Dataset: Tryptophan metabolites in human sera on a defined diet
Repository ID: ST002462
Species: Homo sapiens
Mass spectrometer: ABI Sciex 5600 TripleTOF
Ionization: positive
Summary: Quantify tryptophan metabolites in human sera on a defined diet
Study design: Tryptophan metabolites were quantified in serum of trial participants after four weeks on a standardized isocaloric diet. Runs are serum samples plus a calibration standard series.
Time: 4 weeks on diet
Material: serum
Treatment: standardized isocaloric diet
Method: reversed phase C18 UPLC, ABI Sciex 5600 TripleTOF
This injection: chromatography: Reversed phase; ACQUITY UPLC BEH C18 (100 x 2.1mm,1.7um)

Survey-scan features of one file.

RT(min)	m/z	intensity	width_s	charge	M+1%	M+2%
4.49	184.979	4.6e1	18	-	-	-
4.53	125.107	4.9e2	14	-	-	-
4.53	97.974	3.2e2	41	-	-	-
4.53	225.282	2.8e2	11	-	-	-
4.53	114.981	2.5e2	32	-	-	-
4.53	126.972	2.4e2	23	-	-	-
4.53	234.118	1.5e2	9	-	-	-
4.53	384.342	1.3e2	21	-	-	-
4.53	121.110	1.3e2	18	-	-	-
4.53	199.190	1.3e2	14	-	-	-
4.53	143.047	1.3e2	21	-	-	-
4.53	160.977	1.0e2	39	-	-	-
4.53	158.169	1.0e2	11	-	-	-
4.53	153.071	1.0e2	14	-	-	-
4.53	229.168	9.7e1	11	-	-	-
4.53	336.163	9.3e1	18	-	-	-
4.53	202.126	9.2e1	18	-	-	-
4.53	218.132	9.0e1	11	-	-	-
4.53	177.071	8.1e1	14	-	-	-
4.53	213.944	6.3e1	32	-	-	-
4.53	124.050	5.3e1	14	-	-	-
4.53	131.942	4.4e1	11	-	-	-
4.56	141.103	6.2e2	11	-	-	-
4.56	158.132	6.2e2	11	-	-	-
4.56	95.093	5.4e2	11	-	-	-
4.56	167.124	9.6e1	39	-	-	-
4.56	170.098	7.3e1	25	-	-	-
4.56	109.074	7.0e1	18	-	-	-
4.56	104.079	4.7e1	28	-	-	-
4.60	143.972	2.9e2	23	-	-	-
4.60	151.054	1.6e2	21	-	-	-
4.60	115.095	1.5e2	11	-	-	-
4.60	197.930	1.4e2	14	-	-	-
4.60	73.950	1.2e2	113	-	-	-
4.60	185.138	1.1e2	23	-	-	-
4.60	217.883	8.5e1	28	-	-	-
4.60	136.124	6.7e1	32	-	-	-
4.60	135.128	6.7e1	18	-	-	-
4.60	187.977	5.9e1	28	-	-	-
4.64	171.164	2.4e2	14	-	-	-
4.64	224.151	1.6e2	18	-	-	-
4.64	275.916	1.4e2	23	-	-	-
4.64	115.085	1.3e2	11	-	-	-
4.64	305.187	1.2e2	21	-	-	-
4.64	202.163	9.8e1	21	-	-	-
4.64	369.395	9.8e1	16	-	-	-
4.64	183.122	9.6e1	16	-	-	-
4.64	97.073	8.8e1	32	-	-	-
4.64	115.949	4.8e1	51	-	-	-
4.68	153.105	6.0e2	9	-	-	-
4.68	213.134	5.0e2	23	-	-	-
4.68	195.121	4.8e2	7	1	13	-
4.68	177.109	3.1e2	21	-	-	-
4.68	205.106	2.4e2	16	-	-	-
4.68	277.249	1.1e2	16	-	-	-
4.68	249.215	1.0e2	41	-	-	-
4.68	271.294	8.4e1	21	-	-	-
4.68	367.339	7.8e1	21	-	-	-
4.72	171.117	5.0e2	9	-	-	-
4.72	227.152	1.6e2	16	-	-	-
4.72	193.102	1.4e2	28	-	-	-
4.72	107.094	1.4e2	28	-	-	-
4.72	172.117	1.2e2	39	-	-	-
4.72	230.128	4.8e1	18	-	-	-
4.76	232.027	1.5e2	11	-	-	-
4.76	243.146	8.0e1	23	-	-	-
4.79	327.238	5.2e2	14	-	-	-
4.79	85.035	3.0e2	16	-	-	-
4.79	197.100	1.7e2	30	-	-	-
4.79	120.054	1.6e2	9	-	-	-
4.79	239.261	7.0e1	9	-	-	-
4.83	245.162	6.9e2	11	1	20	-
4.87	121.075	4.2e1	28	-	-	-
4.91	130.061	4.8e2	9	-	-	-
4.91	190.952	3.8e2	21	-	-	-
4.91	219.197	3.7e2	16	-	-	-
4.91	279.125	3.2e2	21	-	-	-
4.91	313.179	2.9e2	32	-	-	-
4.91	123.065	2.8e2	23	-	-	-
4.91	155.088	2.4e2	16	-	-	-
4.91	158.097	2.2e2	21	-	-	-
4.91	215.992	2.0e2	12	-	-	-
4.91	191.124	1.9e2	12	-	-	-
4.91	187.078	1.8e2	39	-	-	-
4.91	153.141	1.7e2	9	-	-	-
4.91	125.071	1.4e2	16	-	-	-
4.91	225.983	1.4e2	48	-	-	-
4.91	109.074	1.3e2	14	-	-	-
4.91	114.075	9.1e1	14	-	-	-
4.91	96.052	8.4e1	74	-	-	-
4.91	162.013	8.0e1	39	-	-	-
4.91	154.982	7.9e1	46	-	-	-
4.91	146.072	7.6e1	28	-	-	-
4.91	127.158	7.1e1	14	-	-	-
4.91	91.511	6.9e1	60	-	-	-
4.91	163.955	6.9e1	60	-	-	-
4.91	100.120	4.5e1	14	-	-	-
4.95	61.011	1.1e2	71	-	-	-
4.95	113.070	7.7e1	11	-	-	-
4.95	172.010	4.6e1	25	-	-	-
4.99	137.073	3.3e2	7	-	-	-
4.99	141.103	2.8e2	14	-	-	-
4.99	141.000	2.8e2	44	-	-	-
4.99	149.106	2.5e2	25	-	-	-
4.99	95.093	2.4e2	11	-	-	-
4.99	126.980	2.1e2	16	-	-	-
4.99	149.073	2.0e2	14	-	-	-
4.99	142.979	2.0e2	9	-	-	-
4.99	133.040	1.8e2	37	-	-	-
4.99	113.045	1.7e2	16	-	-	-
4.99	258.914	1.6e2	25	-	-	-
4.99	105.079	1.5e2	14	-	-	-
4.99	112.087	1.4e2	11	-	-	-
4.99	171.095	1.2e2	23	-	-	-
4.99	133.078	1.1e2	11	-	-	-
4.99	125.997	1.0e2	16	-	-	-
4.99	200.096	9.5e1	37	-	-	-
4.99	191.954	9.3e1	9	-	-	-
4.99	118.949	9.1e1	23	-	-	-
4.99	218.951	7.4e1	21	-	-	-
4.99	122.091	7.4e1	11	-	-	-
4.99	137.999	6.6e1	39	-	-	-
4.99	257.276	5.4e1	34	-	-	-
5.02	139.088	3.5e2	9	-	-	-
5.02	209.960	8.9e1	28	-	-	-
5.02	108.053	4.8e1	16	-	-	-
5.02	102.962	4.5e1	28	-	-	-
5.06	258.045	6.5e2	23	-	-	-
5.06	236.964	3.8e2	18	-	-	-
5.06	150.106	2.5e2	14	-	-	-
5.06	201.133	2.2e2	7	-	-	-
5.06	139.052	2.1e2	16	-	-	-
5.06	144.115	1.8e2	41	-	-	-
5.06	99.052	1.7e2	18	-	-	-
5.06	68.997	1.6e2	14	-	-	-
5.06	165.107	1.4e2	41	-	-	-
5.06	157.098	9.0e1	25	-	-	-
5.06	79.005	7.5e1	28	-	-	-
5.06	100.941	6.7e1	25	-	-	-
5.10	111.053	3.7e2	16	-	-	-
5.10	129.065	3.0e2	23	-	-	-
5.10	83.056	1.7e2	34	-	-	-
5.10	261.160	6.9e1	14	-	-	-
5.10	224.112	6.8e1	23	-	-	-
5.14	166.101	4.3e2	9	-	-	-
5.14	351.344	1.1e2	18	-	-	-
5.14	358.243	9.6e1	16	-	-	-
5.18	167.102	6.7e2	7	-	-	-
5.18	279.190	8.5e1	48	-	-	-
5.18	155.017	5.9e1	51	-	-	-
5.22	118.132	2.1e2	23	-	-	-
5.22	179.125	2.0e2	9	-	-	-
5.22	255.150	1.2e2	14	-	-	-
5.22	131.129	7.7e1	28	-	-	-
5.22	223.930	6.7e1	18	-	-	-
5.22	160.112	6.6e1	21	-	-	-
5.22	241.910	5.8e1	18	-	-	-
5.22	182.136	3.0e1	18	-	-	-
5.25	265.134	1.6e2	23	-	-	-
5.25	87.950	6.6e1	129	-	-	-
5.25	202.128	5.2e1	30	-	-	-
5.29	183.119	7.2e2	11	-	-	-
5.29	149.037	4.4e2	53	-	-	-
5.29	140.082	3.4e2	37	-	-	-
5.29	110.069	2.7e2	23	-	-	-
5.29	175.995	2.6e2	11	-	-	-
5.29	220.203	2.5e2	14	-	-	-
5.29	119.097	2.4e2	14	-	-	-
5.29	110.968	2.4e2	18	-	-	-
5.29	303.918	2.3e2	16	-	-	-
5.29	371.358	2.2e2	28	-	-	-
5.29	140.000	2.0e2	14	-	-	-
5.29	314.081	1.7e2	18	-	-	-
5.29	116.984	1.3e2	57	-	-	-
5.29	141.082	1.1e2	18	-	-	-
5.29	177.107	8.5e1	21	-	-	-
5.29	152.085	7.9e1	18	-	-	-
5.33	275.919	9.6e1	51	-	-	-
5.33	191.956	6.8e1	21	-	-	-
5.33	162.012	6.1e1	18	-	-	-
5.41	243.148	5.1e2	14	-	-	-
5.41	267.209	5.1e2	11	-	-	-
5.41	81.076	5.0e2	14	-	-	-
5.41	283.145	4.1e2	11	-	-	-
5.41	79.060	3.9e2	14	-	-	-
5.41	127.050	3.7e2	16	-	-	-
5.41	170.107	3.1e2	30	-	-	-
5.41	77.044	1.3e2	21	-	-	-
5.41	56.015	4.5e1	37	-	-	-
5.45	98.969	5.0e2	53	-	-	-
5.45	391.330	5.0e2	21	-	-	-
5.45	194.136	3.9e2	18	-	-	-
5.45	157.981	3.2e2	14	-	-	-
5.45	129.081	2.6e2	30	-	-	-
5.45	413.318	2.4e2	9	-	-	-
5.45	147.093	2.4e2	7	-	-	-
5.45	100.965	2.4e2	53	-	-	-
5.45	290.197	2.4e2	14	-	-	-
5.45	157.101	2.2e2	23	-	-	-
5.45	261.175	2.1e2	21	-	-	-
5.45	94.973	2.1e2	71	-	-	-
5.45	91.061	1.6e2	30	-	-	-
5.45	185.136	1.6e2	14	-	-	-
5.45	108.090	1.6e2	48	-	-	-
5.45	90.513	1.5e2	21	-	-	-
5.45	200.094	1.5e2	9	-	-	-
5.45	182.980	1.3e2	28	-	-	-
5.45	137.074	1.1e2	21	-	-	-
5.45	93.077	9.6e1	25	-	-	-
5.45	271.292	8.7e1	51	-	-	-
5.45	199.115	7.6e1	18	-	-	-
5.45	200.112	7.5e1	18	-	-	-
5.45	158.169	6.7e1	23	-	-	-
5.45	109.038	4.2e1	23	-	-	-
5.48	89.946	7.1e2	53	-	-	-
5.48	115.974	5.9e2	46	-	-	-
5.48	124.976	5.4e2	46	-	-	-
5.48	208.966	3.9e2	16	-	-	-
5.48	128.963	3.7e2	37	-	-	-
5.48	110.018	1.5e2	21	-	-	-
5.48	167.933	1.4e2	30	-	-	-
5.48	234.006	1.3e2	46	-	-	-
5.48	301.176	9.2e1	32	-	-	-
5.48	81.944	4.9e1	23	-	-	-
5.48	138.000	4.9e1	46	-	-	-
5.48	123.127	4.4e1	18	-	-	-
5.48	75.049	3.5e1	46	-	-	-
5.52	145.943	6.8e2	74	-	-	-
5.52	113.972	5.0e2	46	-	-	-
5.52	195.932	5.0e2	53	-	-	-
5.52	353.356	4.1e2	28	-	-	-
5.52	335.164	4.0e2	60	-	-	-
5.52	239.115	3.9e2	14	-	-	-
5.52	205.106	3.4e2	28	-	-	-
5.52	156.980	3.3e2	32	-	-	-
5.52	313.181	3.3e2	12	-	-	-
5.52	140.106	3.1e2	18	-	-	-
5.52	219.198	3.0e2	32	-	-	-
5.52	142.979	2.7e2	16	-	-	-
5.52	300.179	2.4e2	18	-	-	-
5.52	225.283	2.3e2	18	-	-	-
5.52	117.969	2.0e2	48	-	-	-
5.52	128.981	2.0e2	41	-	-	-
5.52	167.088	1.6e2	23	-	-	-
5.52	137.109	1.6e2	9	-	-	-
5.52	178.138	1.4e2	18	-	-	-
5.52	235.119	1.4e2	28	-	-	-
5.52	174.130	1.4e2	12	-	-	-
5.52	355.150	1.3e2	41	-	-	-
5.52	121.112	1.1e2	28	-	-	-
5.52	384.343	1.1e2	16	-	-	-
5.52	163.091	1.1e2	78	-	-	-
5.52	133.941	1.1e2	37	-	-	-
5.52	86.066	1.0e2	34	-	-	-
5.52	172.115	1.0e2	37	-	-	-
5.52	90.954	1.0e2	34	-	-	-
5.52	270.308	9.6e1	30	-	-	-
5.52	103.964	9.4e1	55	-	-	-
5.52	128.080	9.0e1	21	-	-	-
5.52	134.081	8.3e1	14	-	-	-
5.52	152.084	8.2e1	12	-	-	-
5.52	171.014	8.2e1	39	-	-	-
5.52	135.129	7.8e1	23	-	-	-
5.52	150.040	7.7e1	25	-	-	-
5.52	127.086	7.6e1	41	-	-	-
5.52	151.935	6.2e1	37	-	-	-
5.52	255.149	6.0e1	14	-	-	-
5.52	181.950	5.5e1	23	-	-	-
5.56	258.046	6.7e2	9	-	-	-
5.56	141.003	1.3e2	46	-	-	-
5.56	185.106	1.1e2	16	-	-	-
5.56	111.126	9.8e1	9	-	-	-
5.56	174.096	6.1e1	28	-	-	-
5.60	125.107	7.1e2	7	-	-	-
5.60	107.094	4.7e2	7	-	-	-
5.60	221.138	2.6e2	14	-	-	-
5.60	349.222	1.9e2	14	-	-	-
5.60	303.174	1.5e2	18	-	-	-
5.60	179.091	9.5e1	9	-	-	-
5.64	149.073	2.4e2	18	-	-	-
5.64	257.276	5.6e1	23	-	-	-
5.64	224.093	4.7e1	18	-	-	-
5.68	153.070	2.9e2	18	-	-	-
5.68	142.977	2.9e2	11	-	-	-
5.68	99.977	2.9e2	53	-	-	-
5.68	139.089	2.6e2	14	-	-	-
5.68	114.101	2.1e2	14	-	-	-
5.68	125.996	1.7e2	9	-	-	-
5.68	273.197	1.4e2	14	-	-	-
5.68	102.021	1.2e2	80	-	-	-
5.68	115.950	7.2e1	55	-	-	-
5.71	123.091	6.2e2	18	-	-	-
5.71	267.150	2.3e2	23	-	-	-
5.71	209.138	1.7e2	25	-	-	-
5.71	155.096	1.2e2	41	-	-	-
5.71	225.982	9.3e1	14	-	-	-
5.71	74.065	6.6e1	80	-	-	-
5.75	227.150	5.4e2	18	-	-	-
5.75	213.133	5.3e2	11	-	-	-
5.75	187.078	3.7e2	9	-	-	-
5.75	237.194	3.3e2	14	-	-	-
5.75	272.148	2.0e2	9	-	-	-
5.75	136.125	1.3e2	14	-	-	-
5.75	171.095	1.3e2	11	-	-	-
5.75	127.123	8.4e1	9	-	-	-
5.79	139.125	2.2e2	18	-	-	-
5.79	85.001	5.8e1	21	-	-	-
5.79	56.015	4.8e1	44	-	-	-
5.83	158.018	1.8e2	23	-	-	-
5.83	223.121	1.6e2	25	-	-	-
5.83	236.152	1.2e2	23	-	-	-
5.83	138.992	1.2e2	41	-	-	-
5.83	112.087	1.2e2	16	-	-	-
5.83	107.959	1.0e2	25	-	-	-
5.83	161.111	1.0e2	23	-	-	-
5.83	186.167	9.6e1	34	-	-	-
5.83	98.068	7.9e1	44	-	-	-
5.83	111.973	6.4e1	51	-	-	-
5.83	74.942	6.1e1	14	-	-	-
5.83	83.946	4.7e1	32	-	-	-
5.87	201.133	5.9e2	14	-	-	-
5.87	95.093	5.9e2	9	-	-	-
5.87	181.102	5.9e2	9	-	-	-
5.87	311.242	3.7e2	14	-	-	-
5.87	356.305	1.6e2	12	-	-	-
5.87	68.998	6.2e1	44	-	-	-
5.87	72.085	6.1e1	87	-	-	-
5.87	222.136	5.8e1	18	-	-	-
5.94	122.107	3.1e2	55	-	-	-
5.94	126.974	2.7e2	16	-	-	-
5.94	253.133	1.9e2	23	-	-	-
5.94	191.126	9.3e1	37	-	-	-
5.94	135.056	9.2e1	37	-	-	-
5.94	221.140	8.2e1	23	-	-	-
5.94	141.083	6.2e1	16	-	-	-
5.94	270.309	5.3e1	28	-	-	-
5.94	124.050	5.1e1	71	-	-	-
5.98	283.147	4.6e2	11	-	-	-
5.98	186.975	4.6e2	74	-	-	-
5.98	259.180	3.6e2	18	-	-	-
5.98	193.142	3.2e2	11	-	-	-
5.98	157.100	3.1e2	18	-	-	-
5.98	171.118	2.9e2	16	-	-	-
5.98	203.074	2.9e2	23	-	-	-
5.98	341.133	2.8e2	11	-	-	-
5.98	123.065	2.6e2	16	-	-	-
5.98	297.165	2.4e2	14	-	-	-
5.98	145.063	2.4e2	9	-	-	-
5.98	197.098	2.4e2	11	-	-	-
5.98	249.213	2.3e2	14	-	-	-
5.98	158.099	2.3e2	11	-	-	-
5.98	120.090	2.2e2	18	-	-	-
5.98	235.193	2.2e2	21	-	-	-
5.98	111.089	2.1e2	14	-	-	-
5.98	213.132	1.9e2	11	-	-	-
5.98	220.203	1.8e2	28	-	-	-
5.98	175.132	1.7e2	14	-	-	-
5.98	239.262	1.6e2	11	-	-	-
5.98	191.955	1.4e2	34	-	-	-
5.98	147.127	1.3e2	14	-	-	-
5.98	384.342	1.3e2	25	-	-	-
5.98	221.103	1.2e2	14	-	-	-
5.98	177.073	1.1e2	28	-	-	-
5.98	113.116	1.1e2	21	-	-	-
5.98	147.057	1.0e2	14	-	-	-
5.98	94.072	9.8e1	28	-	-	-
5.98	273.200	9.1e1	11	-	-	-
5.98	115.097	8.3e1	23	-	-	-
5.98	162.013	8.2e1	25	-	-	-
5.98	278.252	7.7e1	18	-	-	-
5.98	101.068	7.4e1	16	-	-	-
5.98	100.940	7.3e1	25	-	-	-
5.98	108.970	6.7e1	34	-	-	-
5.98	200.094	6.5e1	37	-	-	-
5.98	132.974	5.8e1	34	-	-	-
5.98	109.039	5.7e1	18	-	-	-
6.02	83.091	1.0e2	16	-	-	-
6.10	197.138	7.2e2	11	-	-	-
6.10	179.124	4.1e2	9	-	-	-
6.10	271.082	3.1e2	7	-	-	-
6.10	151.089	2.9e2	14	-	-	-
6.10	151.126	2.2e2	23	-	-	-
6.10	137.109	2.1e2	21	-	-	-
6.10	133.113	1.2e2	9	-	-	-
6.10	351.345	1.0e2	28	-	-	-
6.10	273.159	7.3e1	11	-	-	-
6.10	225.984	6.9e1	51	-	-	-
6.10	210.110	5.4e1	16	-	-	-
6.14	169.102	2.2e2	16	-	-	-
6.14	82.020	7.6e1	90	-	-	-
6.14	158.168	4.3e1	18	-	-	-
6.14	225.933	4.1e1	16	-	-	-
6.17	97.073	2.3e2	12	-	-	-
6.17	115.085	1.4e2	16	-	-	-
6.17	79.060	1.2e2	16	-	-	-
6.17	169.140	6.7e1	11	-	-	-
6.21	143.972	2.7e2	12	-	-	-
6.21	117.970	1.6e2	11	-	-	-
6.21	99.958	1.4e2	18	-	-	-
6.21	110.070	1.1e2	14	-	-	-
